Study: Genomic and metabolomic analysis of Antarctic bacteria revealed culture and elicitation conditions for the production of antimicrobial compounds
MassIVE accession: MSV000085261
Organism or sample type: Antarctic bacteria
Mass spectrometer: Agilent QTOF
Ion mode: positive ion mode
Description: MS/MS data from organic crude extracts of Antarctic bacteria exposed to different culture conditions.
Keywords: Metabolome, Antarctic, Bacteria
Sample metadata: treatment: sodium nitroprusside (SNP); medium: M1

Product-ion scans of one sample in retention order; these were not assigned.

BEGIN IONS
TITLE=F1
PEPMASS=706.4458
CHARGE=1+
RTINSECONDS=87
706.4488 100
706.5661 1
706.6335 1
END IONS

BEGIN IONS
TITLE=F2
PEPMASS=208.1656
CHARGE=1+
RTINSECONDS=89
57.0354 8
70.0621 16
86.1005 25
98.0576 8
105.0320 12
109.1025 8
112.0411 12
112.9896 6
121.0668 10
124.0283 5
124.0822 5
125.1129 10
133.1035 14
134.9727 12
151.0776 13
157.0949 6
164.0917 24
166.1067 5
169.9138 8
171.7898 7
179.0572 11
181.0979 10
183.0620 5
191.1425 16
192.0408 5
194.9805 13
195.0624 14
208.1689 100
END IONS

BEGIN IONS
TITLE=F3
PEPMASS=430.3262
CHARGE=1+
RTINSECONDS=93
70.0697 1
71.0460 1
74.0082 1
74.0949 3
84.0780 3
93.0669 2
98.0932 27
99.0876 1
124.0433 3
136.1133 3
143.0778 5
207.1436 1
209.1340 1
210.0710 1
244.0992 1
247.1486 1
249.0953 1
267.1814 3
277.0750 1
288.0365 1
288.2363 1
299.1687 1
303.2065 1
358.2794 2
372.0536 2
387.1369 2
428.7328 2
430.3301 100
END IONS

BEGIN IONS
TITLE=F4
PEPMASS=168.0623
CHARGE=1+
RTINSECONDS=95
51.9509 11
55.0154 17
70.0635 9
83.0512 18
85.0361 20
86.0564 17
86.0979 34
89.0724 23
97.0146 18
98.0587 18
109.0099 6
110.1013 29
111.0230 8
111.0803 18
122.0941 19
124.1053 12
140.1032 15
140.9125 9
141.1357 27
142.0612 19
142.9829 21
143.0684 14
150.0504 38
152.0380 26
152.1020 5
168.0659 100
END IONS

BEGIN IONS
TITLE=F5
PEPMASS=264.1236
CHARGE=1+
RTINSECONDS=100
69.0701 5
133.9809 1
147.0762 3
148.0654 1
153.0905 1
163.1076 2
164.0752 1
179.0379 1
196.0142 1
196.0635 54
197.0647 2
198.0611 3
203.1744 1
208.0609 3
209.0871 1
222.1257 1
223.0678 2
223.1142 1
239.1590 2
247.1384 2
249.1729 1
250.1539 1
264.1268 100
END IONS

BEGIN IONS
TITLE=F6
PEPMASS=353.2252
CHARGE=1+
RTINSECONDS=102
121.0673 1
132.0692 1
158.0524 1
168.0789 1
176.0610 1
178.1318 2
187.2119 1
195.0986 2
209.1274 2
223.0789 4
237.1276 1
289.1437 1
300.0941 3
317.1922 3
327.0747 1
335.1016 3
335.2175 4
336.1761 3
336.2146 4
337.2103 1
338.1973 2
353.2272 100
END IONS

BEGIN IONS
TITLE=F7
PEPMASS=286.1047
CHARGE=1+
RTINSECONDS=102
109.0950 36
112.0805 100
143.1044 88
144.0775 85
151.0758 58
177.1270 56
214.0790 61
221.0580 29
228.0262 29
247.1075 62
258.1203 43
269.0837 28
269.1523 26
271.1272 95
END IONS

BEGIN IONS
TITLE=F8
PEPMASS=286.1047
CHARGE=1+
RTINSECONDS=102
58.0637 90
62.9859 26
99.0447 19
105.0691 41
121.0723 31
123.0799 48
132.0448 60
140.0726 82
144.0409 18
150.1256 76
168.0713 53
170.0810 41
173.0348 18
173.0921 67
176.0332 57
228.1270 100
229.0510 72
242.0989 37
243.0626 46
244.1271 21
245.0471 74
245.0631 26
255.0849 37
260.1456 17
269.0721 42
269.1277 61
269.1519 20
272.1089 43
END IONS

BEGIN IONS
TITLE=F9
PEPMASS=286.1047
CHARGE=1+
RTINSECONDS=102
57.0696 91
62.0028 46
69.0668 45
74.0576 10
84.9697 93
93.0474 29
123.0821 86
131.0707 29
132.0512 76
133.0770 19
136.1026 57
144.0837 20
149.0688 75
149.1027 77
158.0826 28
160.0453 52
168.0632 66
169.0604 51
170.0793 53
178.1639 35
184.0549 37
200.0515 49
216.0881 43
219.0983 36
227.0821 44
227.1396 28
228.1674 21
241.1179 100
END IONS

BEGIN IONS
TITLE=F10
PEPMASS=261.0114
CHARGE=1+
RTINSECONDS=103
120.0772 9
141.9740 9
151.1055 4
187.1447 2
188.1109 1
192.1348 2
193.1176 3
219.1009 2
221.0380 4
226.1190 2
261.0128 100
END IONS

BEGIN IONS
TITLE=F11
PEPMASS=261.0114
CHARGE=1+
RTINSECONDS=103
55.0152 3
69.0315 11
71.0477 10
83.0867 9
98.0052 5
104.0643 1
113.0227 4
117.0389 11
121.0415 6
121.1061 1
131.0319 15
141.9791 46
145.0716 2
163.1082 3
170.0656 2
170.9686 3
196.0629 8
207.1078 4
217.1416 10
219.1046 8
220.1079 4
222.1282 5
234.0226 3
234.0968 8
235.0884 15
244.1322 6
244.1970 3
261.0129 100
END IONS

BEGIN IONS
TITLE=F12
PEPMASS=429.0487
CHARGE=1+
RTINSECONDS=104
107.9672 3
111.0504 7
119.0639 3
119.0856 82
120.0882 15
129.0524 9
135.0809 41
142.9868 3
151.0759 6
205.0706 4
219.0979 3
233.1197 5
265.1172 6
267.1556 4
279.1188 14
281.1335 6
282.9968 37
283.9959 9
284.9898 4
311.1056 3
312.1100 6
369.2267 3
371.1895 5
383.2451 3
398.1995 4
412.0844 6
413.1875 7
429.0534 100
END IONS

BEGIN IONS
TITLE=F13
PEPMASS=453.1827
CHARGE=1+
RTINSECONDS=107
83.0817 1
137.1272 1
155.1395 1
162.1152 2
229.1436 1
251.1440 1
284.1884 2
287.2097 3
308.1268 1
400.2068 1
414.1198 1
414.2282 1
419.2847 1
437.3056 8
438.3012 1
453.1853 100
END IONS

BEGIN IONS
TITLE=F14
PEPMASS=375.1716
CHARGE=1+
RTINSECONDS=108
68.0473 5
70.0645 4
79.0549 2
86.0921 4
142.0390 1
148.9450 3
149.0412 6
150.0490 3
153.1315 4
172.0331 2
181.1300 16
182.1362 3
216.0833 2
218.0806 3
227.1306 3
329.1670 2
330.1778 5
331.1605 3
347.1942 2
357.1620 100
358.1691 34
358.3448 1
359.1591 28
360.1527 1
373.1966 1
END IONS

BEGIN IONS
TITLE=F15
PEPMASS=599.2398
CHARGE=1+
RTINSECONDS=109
188.0953 5
247.1197 2
268.0860 19
269.0757 7
317.1788 4
348.1563 7
369.1969 2
375.2067 6
376.2297 6
413.1281 3
437.1790 4
448.1590 1
451.1923 5
461.1868 2
479.2487 4
535.3082 1
545.2334 3
567.4086 1
581.3250 1
595.7822 2
599.2452 100
END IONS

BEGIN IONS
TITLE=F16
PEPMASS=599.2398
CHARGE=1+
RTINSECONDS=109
145.9838 5
203.1489 5
233.1188 8
268.0816 22
269.0845 28
276.0723 11
317.1971 5
320.8137 13
373.1434 9
411.0781 11
413.2433 25
414.3519 17
422.1923 25
432.1360 1
437.1912 46
437.2230 15
438.1866 8
438.2084 9
444.1540 3
541.3167 22
552.3778 17
570.2128 13
583.7745 4
596.5262 5
599.2442 100
END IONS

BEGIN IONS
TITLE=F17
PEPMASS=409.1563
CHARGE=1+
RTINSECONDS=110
83.0472 19
120.0818 21
133.0842 13
137.0750 7
142.0667 14
149.0556 7
170.0527 3
175.0299 6
187.1169 7
215.1146 5
220.1283 4
243.1059 10
261.1146 7
261.1345 1
265.1110 3
324.1389 12
352.0374 2
364.1220 3
391.1487 65
392.1444 11
392.1739 9
393.1553 13
395.2570 8
399.8347 2
402.1612 4
409.1582 100
END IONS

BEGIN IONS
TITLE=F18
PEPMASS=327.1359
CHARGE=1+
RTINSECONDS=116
87.0439 12
104.9536 3
151.1113 9
177.1084 11
201.0646 17
203.0706 14
207.1403 4
207.1662 7
211.0453 8
211.1350 7
252.0896 22
256.0960 2
263.1885 5
267.1629 3
275.1926 11
299.1228 5
301.0305 3
310.1644 6
310.1982 8
311.0882 9
311.1677 8
311.1974 21
312.1552 3
313.1966 11
327.1381 100
END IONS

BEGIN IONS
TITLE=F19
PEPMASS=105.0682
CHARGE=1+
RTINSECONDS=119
50.9940 16
60.9615 4
65.0102 3
77.0152 100
78.0201 29
79.0315 69
80.0351 11
81.0451 4
91.0311 15
103.0364 9
END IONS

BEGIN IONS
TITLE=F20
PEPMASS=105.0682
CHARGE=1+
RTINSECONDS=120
49.9855 25
50.9940 100
51.9964 19
52.0754 5
52.9747 4
62.9952 22
67.0287 6
77.0137 61
END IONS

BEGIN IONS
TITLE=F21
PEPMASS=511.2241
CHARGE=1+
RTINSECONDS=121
169.1510 14
283.1678 10
317.1419 13
327.1930 11
342.1920 4
343.1393 3
383.2419 4
397.3063 5
493.2966 7
494.2859 21
497.3629 4
508.8492 1
511.2291 100
END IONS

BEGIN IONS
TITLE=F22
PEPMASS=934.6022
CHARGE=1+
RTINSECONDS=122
211.7994 1
233.7422 1
639.4609 1
652.3658 2
899.4216 1
904.2417 1
934.6135 100
END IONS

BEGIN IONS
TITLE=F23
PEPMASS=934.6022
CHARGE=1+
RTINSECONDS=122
393.2491 1
627.2179 2
759.5493 3
803.2453 1
889.5042 1
906.6120 1
934.6098 100
END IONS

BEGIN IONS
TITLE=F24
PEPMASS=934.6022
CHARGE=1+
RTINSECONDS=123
297.0941 2
338.1927 1
368.2189 1
381.0557 1
552.3411 1
561.3746 2
629.0466 1
654.4209 1
690.4642 1
793.5162 3
899.5046 1
906.5984 1
907.6123 1
917.8908 1
934.6093 100
END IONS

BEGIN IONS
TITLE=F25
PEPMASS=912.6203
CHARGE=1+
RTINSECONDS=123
210.1259 16
424.1387 1
511.3846 3
530.3408 1
626.3903 4
799.5603 1
896.4272 3
896.9656 4
912.6284 100
END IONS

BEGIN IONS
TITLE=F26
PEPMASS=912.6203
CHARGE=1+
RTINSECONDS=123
62.9742 5
86.0983 4
157.1365 6
225.1947 8
287.1697 11
445.3000 5
484.2269 5
487.3237 5
498.1652 7
587.2780 2
609.4369 1
670.4534 4
676.2722 1
800.2839 4
907.3305 1
912.6266 100
END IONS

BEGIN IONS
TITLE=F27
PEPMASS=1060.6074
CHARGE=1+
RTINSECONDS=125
378.0272 4
389.2513 4
773.2662 3
1060.6196 100
END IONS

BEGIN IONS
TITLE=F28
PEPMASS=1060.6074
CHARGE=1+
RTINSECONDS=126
421.1300 2
527.2448 3
605.2134 3
755.8750 2
798.4777 1
859.4550 2
886.5076 2
937.3483 3
1017.5619 2
1019.7690 3
1032.6381 3
1055.7130 3
1060.6194 100
END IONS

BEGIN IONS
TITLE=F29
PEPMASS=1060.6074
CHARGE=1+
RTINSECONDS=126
184.0720 2
398.2537 7
832.5026 1
961.9360 3
1016.5876 8
1054.4213 2
1054.6312 1
1054.7469 2
1056.7579 1
1060.6113 100
END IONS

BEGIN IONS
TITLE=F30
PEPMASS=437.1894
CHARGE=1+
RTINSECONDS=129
96.0907 34
107.0842 57
191.0654 100
303.1141 81
END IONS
